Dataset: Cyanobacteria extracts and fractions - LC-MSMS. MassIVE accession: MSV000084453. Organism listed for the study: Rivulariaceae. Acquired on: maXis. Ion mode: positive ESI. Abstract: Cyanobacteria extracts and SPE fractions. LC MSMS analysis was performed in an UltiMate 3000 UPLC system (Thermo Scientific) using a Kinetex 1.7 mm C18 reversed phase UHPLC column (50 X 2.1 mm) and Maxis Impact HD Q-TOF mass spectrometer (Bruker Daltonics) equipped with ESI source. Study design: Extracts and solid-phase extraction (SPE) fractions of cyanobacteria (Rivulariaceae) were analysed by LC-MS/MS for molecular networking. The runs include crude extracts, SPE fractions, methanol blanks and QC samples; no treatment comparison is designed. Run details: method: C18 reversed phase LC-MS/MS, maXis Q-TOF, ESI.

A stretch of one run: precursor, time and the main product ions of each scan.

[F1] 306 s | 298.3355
dominant at m/z 186.202 / 298.335.
intermediate at m/z 84.930 / 117.043 / 119.060 / 158.908 / 159.098 / 169.077 / 171.094 / 174.081 / 183.103 / 187.203 / 232.908 / 254.271.

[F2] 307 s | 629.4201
dominant at m/z 221.135 / 537.358 / 538.358 / 629.421.
intermediate at m/z 133.076 / 157.079 / 165.070 / 185.113 / 203.124 / 287.194 / 297.170 / 364.233 / 539.358 / 627.305.

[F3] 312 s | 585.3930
dominant at m/z 157.080 / 165.070 / 171.097 / 203.125 / 221.136 / 585.394.
intermediate at m/z 107.058 / 121.076 / 151.055 / 159.095 / 169.079 / 185.114 / 209.113 / 285.175.

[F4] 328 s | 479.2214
dominant at m/z 411.121 / 415.178 / 433.189 / 434.189 / 449.162 / 451.198.
intermediate at m/z 379.155 / 385.170 / 397.171 / 409.105 / 413.136 / 416.184 / 450.165 / 457.208.

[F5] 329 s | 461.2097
dominant at m/z 379.152 / 397.165 / 415.176 / 433.186 / 451.200.
intermediate at m/z 380.158 / 398.169 / 416.180 / 417.173 / 434.188 / 435.190 / 452.201.
minor at m/z 278.197 / 453.205.

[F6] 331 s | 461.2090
dominant at m/z 379.153 / 397.167 / 415.177 / 433.188 / 434.190 / 451.195.
intermediate at m/z 207.001 / 278.196 / 359.173 / 380.152 / 398.164 / 416.181 / 417.170 / 452.204.

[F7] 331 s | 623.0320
dominant at m/z 477.985 / 540.003 / 558.015 / 623.032.
intermediate at m/z 289.932 / 331.944 / 351.951 / 393.963 / 413.971 / 415.966 / 455.983 / 457.977 / 475.990 / 541.007.

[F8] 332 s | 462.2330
dominant at m/z 379.153 / 397.165 / 415.177 / 433.188 / 462.234.
intermediate at m/z 380.161 / 408.245 / 416.181 / 417.180 / 426.256 / 434.189 / 435.191 / 444.225 / 451.197.

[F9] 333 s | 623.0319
dominant at m/z 477.984 / 540.004 / 558.015 / 623.032.
intermediate at m/z 289.931 / 331.944 / 351.951 / 393.964 / 413.972 / 415.966 / 455.982 / 475.991 / 541.007.
minor at m/z 457.980.

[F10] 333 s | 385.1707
dominant at m/z 385.171.
intermediate at m/z 225.027.
minor at m/z 91.026 / 121.041 / 143.062 / 149.019 / 161.078 / 170.992 / 185.008 / 186.009 / 207.016 / 223.046 / 299.051 / 310.065.

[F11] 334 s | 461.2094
dominant at m/z 379.154 / 415.176 / 433.188.
intermediate at m/z 380.158 / 397.165 / 398.169 / 416.181 / 417.176 / 434.191 / 435.183 / 451.198.
minor at m/z 406.171 / 452.199 / 453.198.

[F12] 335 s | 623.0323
dominant at m/z 477.985 / 540.004 / 558.016 / 623.032.
intermediate at m/z 289.932 / 331.944 / 351.952 / 393.964 / 413.970 / 415.966 / 455.983 / 475.989 / 541.006 / 621.392.

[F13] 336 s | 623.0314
dominant at m/z 477.985 / 540.004 / 558.014 / 623.032.
intermediate at m/z 289.932 / 331.943 / 351.951 / 393.963 / 413.972 / 415.967 / 455.983 / 457.979 / 475.989 / 541.005.

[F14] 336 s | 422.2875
dominant at m/z 137.998 / 156.011.
intermediate at m/z 397.164 / 415.176 / 416.179.
minor at m/z 139.001 / 148.052 / 157.013 / 158.008 / 379.154 / 380.161 / 385.173 / 404.276 / 417.179.

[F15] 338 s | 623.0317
dominant at m/z 477.985 / 540.003 / 558.014 / 623.032.
intermediate at m/z 289.932 / 331.944 / 351.951 / 393.964 / 413.971 / 415.966 / 455.982 / 475.991 / 541.007.
minor at m/z 457.978.

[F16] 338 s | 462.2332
dominant at m/z 207.000 / 278.196.
intermediate at m/z 208.004 / 208.998 / 279.199 / 397.163 / 415.176 / 433.187.
minor at m/z 171.021 / 379.152 / 416.181 / 451.204 / 460.233 / 462.233.

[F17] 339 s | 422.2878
dominant at m/z 148.053 / 150.069 / 156.010 / 166.020 / 168.018 / 184.033 / 386.262.
intermediate at m/z 103.027 / 132.057 / 133.041 / 137.998 / 149.038 / 354.234 / 415.180.

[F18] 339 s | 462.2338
dominant at m/z 207.000 / 208.998 / 278.196.
intermediate at m/z 208.004 / 279.201 / 397.168 / 415.176 / 433.188.
minor at m/z 171.024 / 379.154 / 380.161 / 434.185 / 442.226 / 460.236.

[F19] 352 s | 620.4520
dominant at m/z 477.985 / 540.004 / 558.015.
intermediate at m/z 289.932 / 331.943 / 351.952 / 393.964 / 413.970 / 415.967 / 455.982 / 457.980 / 475.989 / 541.008.
minor at m/z 290.915.

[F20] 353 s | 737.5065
dominant at m/z 737.507.
minor at m/z 262.910 / 299.050 / 376.208 / 397.285 / 424.276 / 641.994 / 643.989 / 651.766 / 657.502 / 658.477 / 734.405.

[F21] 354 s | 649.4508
dominant at m/z 649.450.
minor at m/z 150.066 / 647.415.

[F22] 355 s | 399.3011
dominant at m/z 399.301.
minor at m/z 109.074 / 115.932 / 133.950 / 213.111 / 289.129 / 299.686 / 301.199 / 339.197 / 357.187 / 359.206.

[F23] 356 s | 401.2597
dominant at m/z 399.301.
intermediate at m/z 401.261.
minor at m/z 115.936 / 359.208.

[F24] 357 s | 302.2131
dominant at m/z 102.063 / 302.213.
intermediate at m/z 81.040 / 95.056 / 109.074 / 123.092 / 182.171 / 218.151.
minor at m/z 107.059 / 119.060 / 131.039 / 145.056 / 165.145 / 219.153.

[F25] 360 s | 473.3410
dominant at m/z 473.340.
minor at m/z 130.975 / 197.115 / 251.031 / 287.177 / 471.317.

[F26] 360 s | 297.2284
dominant at m/z 142.063 / 297.229.
intermediate at m/z 85.994 / 105.042 / 125.038 / 143.064 / 223.149 / 224.155 / 250.929.
minor at m/z 93.041 / 97.037 / 159.094 / 183.101 / 185.112.

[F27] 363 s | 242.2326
dominant at m/z 242.232.
intermediate at m/z 102.063 / 116.080.
minor at m/z 69.039 / 71.055 / 74.029 / 88.048 / 103.070 / 114.928 / 130.097 / 139.088 / 161.110 / 172.148 / 198.202.

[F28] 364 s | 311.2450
dominant at m/z 249.088 / 311.245.
intermediate at m/z 213.077 / 234.063 / 235.089 / 236.093 / 242.077 / 250.089 / 263.085.
minor at m/z 157.080 / 220.072 / 228.076 / 235.069 / 241.072.

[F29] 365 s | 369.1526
dominant at m/z 123.092 / 145.078 / 147.094.
intermediate at m/z 81.040 / 95.057 / 105.043 / 107.058 / 121.076 / 131.061 / 133.077 / 135.093 / 161.111 / 257.213 / 269.213.

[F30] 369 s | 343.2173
dominant at m/z 155.050 / 188.077 / 191.082 / 197.082 / 206.089 / 221.104 / 230.108 / 239.116 / 255.136 / 264.142 / 273.147 / 282.153.
intermediate at m/z 133.078 / 200.088.

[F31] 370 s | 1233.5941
dominant at m/z 627.287 / 628.291 / 629.286 / 630.289.
minor at m/z 631.291.

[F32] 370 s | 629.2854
dominant at m/z 547.359 / 548.362 / 627.287 / 629.285.
minor at m/z 549.365.

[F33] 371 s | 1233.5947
dominant at m/z 627.287 / 628.290 / 629.286 / 630.289.
minor at m/z 631.291.

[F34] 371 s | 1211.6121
dominant at m/z 551.271 / 553.270 / 569.282 / 570.286 / 571.281 / 572.284.
intermediate at m/z 319.216 / 471.342 / 533.260 / 535.258 / 552.274 / 554.272 / 587.293 / 589.291.

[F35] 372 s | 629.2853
dominant at m/z 547.359 / 548.362 / 627.287 / 629.285.
minor at m/z 549.365.

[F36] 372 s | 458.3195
dominant at m/z 458.320.
minor at m/z 428.308.

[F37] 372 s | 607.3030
dominant at m/z 127.087 / 147.094 / 151.090 / 155.085 / 163.091 / 165.106 / 175.128 / 183.118 / 193.140 / 221.138 / 249.170 / 453.331 / 471.344 / 551.272.

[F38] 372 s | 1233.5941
dominant at m/z 627.287 / 628.291 / 629.285 / 630.290.
minor at m/z 631.292.

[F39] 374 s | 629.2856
dominant at m/z 547.359 / 627.286 / 629.285.
intermediate at m/z 548.362.
minor at m/z 549.366.

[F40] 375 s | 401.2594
dominant at m/z 399.301 / 401.259.
intermediate at m/z 341.168 / 359.210 / 399.242.
minor at m/z 119.060 / 123.055 / 131.060 / 151.052 / 187.034 / 189.029 / 221.098 / 261.132 / 343.182.

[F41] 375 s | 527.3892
dominant at m/z 527.389.
minor at m/z 133.063.

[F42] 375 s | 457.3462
dominant at m/z 457.345.
intermediate at m/z 130.025 / 147.054.
minor at m/z 84.015 / 101.043 / 129.042 / 131.029 / 142.062 / 154.064 / 275.260 / 293.273 / 310.298 / 455.331.

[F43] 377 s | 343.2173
dominant at m/z 119.060 / 133.077 / 145.078 / 147.094 / 157.079 / 159.095 / 161.111 / 171.096 / 185.113 / 199.129 / 239.127 / 259.119 / 341.169 / 343.217.

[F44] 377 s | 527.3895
dominant at m/z 527.389.

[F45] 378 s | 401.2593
dominant at m/z 401.259.
intermediate at m/z 359.211 / 399.301.
minor at m/z 105.042 / 131.062 / 143.062 / 186.105 / 235.078 / 247.116 / 261.132 / 277.126 / 341.172 / 360.214 / 399.244.

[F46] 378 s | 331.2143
dominant at m/z 289.165 / 331.215.
intermediate at m/z 131.062 / 145.079.
minor at m/z 81.039 / 91.025 / 95.057 / 105.043 / 117.044 / 129.046 / 133.077 / 143.062 / 290.169 / 317.169.

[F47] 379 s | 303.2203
dominant at m/z 93.041 / 95.057 / 105.042 / 107.059 / 119.060 / 121.075 / 131.060 / 133.077 / 135.093 / 145.078 / 147.094 / 159.095 / 161.111 / 303.221.

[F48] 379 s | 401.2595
dominant at m/z 401.259.
intermediate at m/z 359.210.
minor at m/z 105.044 / 186.107 / 221.098 / 234.076 / 247.116 / 261.133 / 277.129 / 335.180 / 341.168 / 360.216 / 399.244 / 399.301.

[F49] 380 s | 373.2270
dominant at m/z 194.136 / 373.228.
intermediate at m/z 105.042 / 107.058 / 119.060 / 121.041 / 129.046 / 131.064 / 137.036 / 138.067 / 159.097 / 210.132 / 331.177 / 335.181.

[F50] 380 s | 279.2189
dominant at m/z 67.022 / 81.040 / 95.057 / 109.074.
intermediate at m/z 79.024 / 93.040 / 107.059 / 121.076 / 123.092 / 131.063 / 133.078 / 135.093 / 147.094 / 149.110.

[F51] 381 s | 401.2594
dominant at m/z 401.259.
intermediate at m/z 277.127 / 359.210.
minor at m/z 105.043 / 107.057 / 234.075 / 235.078 / 247.116 / 261.132 / 278.132 / 341.170 / 360.216 / 399.246 / 399.299.

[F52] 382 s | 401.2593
dominant at m/z 401.259.
intermediate at m/z 105.044 / 219.159 / 341.175 / 357.197 / 359.211 / 399.245 / 399.303.
minor at m/z 117.044 / 119.061 / 131.061 / 181.064 / 234.078 / 277.126.

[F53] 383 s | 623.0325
dominant at m/z 477.986 / 540.004 / 623.032.
intermediate at m/z 331.943 / 351.951 / 393.964 / 413.970 / 415.966 / 455.982 / 475.989 / 541.007 / 558.014 / 620.445 / 621.400.

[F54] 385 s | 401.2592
dominant at m/z 105.043 / 401.260.
intermediate at m/z 91.025 / 93.041 / 109.037 / 122.070 / 129.045 / 131.063 / 145.078 / 181.081 / 341.168 / 359.212 / 360.214 / 399.302.

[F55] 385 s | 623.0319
dominant at m/z 477.985 / 540.004 / 558.017 / 623.032.
intermediate at m/z 331.943 / 351.950 / 393.216 / 393.964 / 413.971 / 415.966 / 455.983 / 475.990 / 541.007 / 621.402.

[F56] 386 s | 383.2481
dominant at m/z 383.248.
intermediate at m/z 324.223 / 341.201 / 342.233.
minor at m/z 105.043 / 117.044 / 119.061 / 129.045 / 131.062 / 143.063 / 145.077 / 146.074 / 313.164 / 343.236.

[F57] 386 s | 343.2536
dominant at m/z 91.025 / 105.043 / 117.044 / 119.060 / 129.045 / 131.061 / 143.062 / 145.078 / 157.079 / 159.095 / 171.096 / 173.113 / 185.112 / 301.204.

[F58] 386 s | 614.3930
dominant at m/z 614.393.
minor at m/z 89.030 / 133.062 / 144.054 / 166.069 / 177.092 / 535.457 / 577.373 / 611.383 / 611.886 / 612.391.

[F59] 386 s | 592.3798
dominant at m/z 592.379.
minor at m/z 133.062 / 589.369 / 589.429 / 589.871.

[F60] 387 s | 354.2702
dominant at m/z 105.043 / 293.202.
intermediate at m/z 79.025 / 81.040 / 93.043 / 95.055 / 106.045 / 107.059 / 122.071 / 131.063 / 135.093 / 148.055 / 149.075 / 149.111.

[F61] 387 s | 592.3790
dominant at m/z 592.379.
minor at m/z 133.062 / 177.092 / 589.370 / 589.429 / 589.873.

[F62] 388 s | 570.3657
dominant at m/z 570.365.
minor at m/z 89.031 / 133.062 / 177.092 / 567.357 / 567.859 / 568.359.

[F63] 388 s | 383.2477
dominant at m/z 342.236 / 383.248.
intermediate at m/z 95.057 / 117.042 / 119.060 / 136.049 / 207.035 / 233.051 / 250.095 / 251.062 / 277.081 / 343.231.
minor at m/z 91.024 / 105.043.

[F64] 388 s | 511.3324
dominant at m/z 511.332.
minor at m/z 89.030 / 133.061 / 236.133 / 508.322 / 508.822 / 509.322.

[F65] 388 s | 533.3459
dominant at m/z 533.346.
minor at m/z 89.031 / 133.062 / 177.092 / 236.134 / 333.178 / 377.208 / 530.336 / 530.439 / 530.836 / 531.241 / 531.340 / 531.440.

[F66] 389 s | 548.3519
dominant at m/z 548.352.
minor at m/z 89.031 / 133.062 / 177.092 / 545.343 / 545.844.

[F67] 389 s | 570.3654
dominant at m/z 570.365.
minor at m/z 89.030 / 133.062 / 144.054 / 567.356 / 567.858 / 568.360.

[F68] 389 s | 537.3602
dominant at m/z 89.030 / 133.062 / 144.054 / 177.092 / 333.179 / 377.207 / 533.847 / 534.349 / 534.850.
intermediate at m/z 166.069 / 188.084 / 289.151 / 419.219 / 421.236.

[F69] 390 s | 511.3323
dominant at m/z 511.332.
minor at m/z 89.030 / 133.062 / 177.093 / 508.325 / 508.826 / 509.326.

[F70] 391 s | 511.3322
dominant at m/z 511.332.
minor at m/z 89.031 / 133.062 / 177.093 / 333.179 / 377.203 / 423.337 / 468.296 / 508.323 / 508.824 / 509.316.

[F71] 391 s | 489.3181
dominant at m/z 489.318.
minor at m/z 85.071 / 133.062 / 486.309 / 486.810 / 487.342.

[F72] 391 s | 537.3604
dominant at m/z 533.847 / 534.348 / 534.853.
intermediate at m/z 89.030 / 133.061 / 144.055 / 377.206 / 504.321 / 504.821 / 535.349.
minor at m/z 116.047 / 166.068 / 333.176 / 421.226.

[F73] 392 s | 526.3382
dominant at m/z 526.338.
minor at m/z 89.031 / 133.062 / 177.093 / 489.318 / 523.330 / 523.829 / 524.335.

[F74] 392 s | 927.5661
dominant at m/z 150.069 / 215.102 / 243.098 / 373.278 / 420.186 / 421.189 / 909.553 / 910.556.
intermediate at m/z 280.250 / 391.287 / 556.409 / 667.443 / 810.478 / 911.560.

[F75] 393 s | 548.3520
dominant at m/z 548.352.
minor at m/z 89.030 / 133.062 / 144.054 / 165.072 / 166.069 / 177.091 / 321.159 / 511.333 / 511.832 / 545.345 / 545.407 / 545.846 / 546.347.

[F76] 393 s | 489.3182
dominant at m/z 489.319.
minor at m/z 85.073 / 99.089 / 144.079 / 162.095 / 177.093 / 236.135 / 486.306 / 486.804 / 487.314 / 487.360.

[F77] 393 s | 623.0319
dominant at m/z 477.985 / 540.004 / 558.016 / 623.032.
intermediate at m/z 289.931 / 331.944 / 351.951 / 393.964 / 413.969 / 415.966 / 455.982 / 475.989 / 541.008 / 621.399.

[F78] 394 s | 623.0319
dominant at m/z 477.985 / 540.005 / 558.016 / 623.032.
intermediate at m/z 289.931 / 331.944 / 351.951 / 393.963 / 413.970 / 415.966 / 455.983 / 475.989 / 541.008 / 621.400.

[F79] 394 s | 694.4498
dominant at m/z 694.450.
minor at m/z 133.063 / 140.084 / 177.092 / 199.184 / 257.234 / 691.446 / 692.438.

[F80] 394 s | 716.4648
dominant at m/z 716.463.
minor at m/z 133.061 / 140.086 / 150.068 / 168.081 / 177.094 / 650.421 / 650.925 / 713.451 / 713.959 / 714.489.

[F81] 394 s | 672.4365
dominant at m/z 672.436.
minor at m/z 85.071 / 89.030 / 133.062 / 177.092 / 669.423 / 670.423.

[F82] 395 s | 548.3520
dominant at m/z 548.352.
minor at m/z 133.060 / 144.053 / 177.095 / 188.086 / 221.119 / 494.000 / 511.335 / 529.324 / 545.365 / 545.846 / 546.355 / 546.412 / 546.851.

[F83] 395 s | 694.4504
dominant at m/z 694.449.
minor at m/z 85.071 / 133.062 / 691.439 / 691.943.

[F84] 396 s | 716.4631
dominant at m/z 716.463.
minor at m/z 133.062 / 199.188 / 257.235 / 650.424 / 650.928 / 713.451 / 713.980.

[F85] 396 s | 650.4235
dominant at m/z 650.422.
minor at m/z 85.071 / 89.032 / 133.061 / 177.090 / 647.413 / 647.910 / 648.431.

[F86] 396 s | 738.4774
dominant at m/z 738.476.
minor at m/z 133.061 / 140.084 / 168.082 / 177.091 / 515.276 / 516.271 / 672.432 / 672.940 / 673.437 / 680.412 / 694.448 / 735.474 / 736.004.

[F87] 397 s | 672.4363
dominant at m/z 672.436.
minor at m/z 85.072 / 133.062 / 177.092 / 669.425.

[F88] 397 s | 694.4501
dominant at m/z 694.449.
minor at m/z 133.061 / 177.092 / 628.414 / 691.441 / 691.938.

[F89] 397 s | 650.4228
dominant at m/z 650.422.
minor at m/z 85.071 / 89.031 / 133.061 / 177.092 / 647.414 / 647.914 / 648.422.

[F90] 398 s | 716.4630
dominant at m/z 716.463.
minor at m/z 85.073 / 89.031 / 133.062 / 150.067 / 168.081 / 199.187 / 634.862 / 650.420 / 650.926 / 651.421 / 672.435 / 713.451 / 713.976.

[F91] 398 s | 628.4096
dominant at m/z 628.408.
minor at m/z 85.071 / 89.031 / 133.062 / 199.187 / 357.194 / 607.711 / 625.040 / 625.274 / 625.397 / 626.271 / 626.415.
